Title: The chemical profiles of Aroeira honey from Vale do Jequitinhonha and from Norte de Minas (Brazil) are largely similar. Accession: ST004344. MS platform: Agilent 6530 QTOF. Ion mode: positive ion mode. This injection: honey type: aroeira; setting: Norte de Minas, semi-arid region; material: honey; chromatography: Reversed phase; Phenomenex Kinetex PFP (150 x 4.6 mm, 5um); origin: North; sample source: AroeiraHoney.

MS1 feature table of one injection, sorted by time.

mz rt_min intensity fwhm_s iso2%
303.069 3.98 1.1e3 18 -
126.950 3.98 1.1e3 3 -
943.992 3.98 1.1e3 13 -
240.943 3.99 2.6e3 24 -
137.046 3.99 2.3e3 6 -
140.107 3.99 1.7e3 12 -
250.085 3.99 1.1e3 5 -
313.178 3.99 1.0e3 15 -
112.956 3.99 1.5e3 40 -
120.908 3.99 9.1e2 4 -
186.970 4.00 1.1e3 4 -
135.080 4.00 1.0e3 5 -
104.107 4.01 1.0e3 5 -
116.930 4.01 1.0e3 3 -
125.022 4.01 9.8e2 10 -
102.946 4.01 9.7e2 33 -
140.958 4.02 2.1e3 43 -
265.025 4.02 2.0e3 24 -
316.993 4.03 1.4e3 8 -
234.150 4.03 1.2e3 10 -
102.128 4.04 1.1e3 3 -
109.944 4.05 3.1e3 2 -
122.966 4.05 2.2e3 4 -
297.238 4.05 1.7e3 5 -
125.928 4.05 1.1e3 4 -
204.057 4.05 9.9e2 14 -
136.066 4.05 9.2e2 5 -
122.097 4.05 2.5e3 3 -
149.060 4.05 2.2e3 5 -
216.124 4.05 1.2e3 3 -
107.069 4.05 1.0e3 5 -
329.173 4.06 2.1e3 14 -
329.085 4.06 1.6e3 11 -
407.117 4.07 1.7e3 15 -
134.893 4.08 1.9e3 54 -
166.961 4.08 1.2e3 7 -
329.176 4.10 1.7e3 8 -
216.122 4.10 1.5e3 6 -
151.027 4.10 1.0e3 7 -
273.183 4.10 1.3e3 9 -
289.088 4.10 1.3e3 14 -
129.020 4.10 1.3e3 3 -
144.102 4.10 1.2e3 2 -
271.267 4.10 9.7e2 5 -
128.071 4.11 3.2e3 10 -
289.091 4.11 1.4e3 5 -
325.271 4.11 1.3e3 11 -
145.049 4.13 9.2e2 8 -
216.980 4.14 1.1e3 4 -
166.959 4.15 1.3e3 9 -
245.075 4.15 1.2e3 7 -
121.101 4.15 1.1e3 7 -
167.034 4.16 1.6e3 40 -
419.315 4.16 1.2e3 17 -
227.000 4.16 1.7e3 10 -
393.138 4.16 1.6e3 7 -
303.149 4.16 1.1e3 5 -
316.997 4.17 1.5e3 15 -
114.062 4.17 1.2e3 11 -
174.991 4.18 1.4e3 9 -
234.151 4.18 1.1e3 11 -
161.039 4.18 9.4e2 7 -
113.034 4.19 1.9e3 9 -
250.085 4.19 9.7e2 6 -
145.005 4.19 9.5e2 4 -
245.080 4.19 9.3e2 6 -
165.000 4.20 1.9e3 9 -
215.139 4.20 1.3e3 17 -
180.974 4.20 1.2e3 10 -
255.269 4.20 9.3e2 5 -
156.981 4.21 2.5e3 9 -
113.964 4.21 2.9e3 14 -
276.114 4.21 2.2e3 12 -
247.050 4.21 1.3e3 9 -
166.958 4.22 1.5e3 11 -
114.948 4.22 1.4e3 14 -
254.992 4.22 1.1e3 6 -
162.961 4.22 1.1e3 11 -
353.305 4.22 9.1e2 6 -
315.157 4.23 1.9e3 14 -
313.174 4.23 9.3e2 3 -
129.022 4.24 1.5e3 12 -
141.002 4.24 9.3e2 3 -
274.099 4.25 1.9e3 10 -
332.987 4.25 9.3e2 4 -
250.088 4.26 1.0e3 12 -
271.263 4.26 9.7e2 9 -
441.294 4.27 9.6e2 6 -
337.076 4.27 9.3e2 3 -
141.960 4.28 1.0e3 14 -
105.034 4.30 1.0e3 35 -
219.046 4.32 1.5e3 6 -
344.135 4.32 1.3e3 10 -
170.997 4.32 1.4e3 18 -
134.941 4.32 1.0e3 7 -
174.993 4.33 1.3e3 5 -
382.148 4.33 1.1e3 13 -
169.009 4.33 1.0e3 6 -
265.025 4.34 1.4e3 16 -
234.146 4.34 1.2e3 12 -
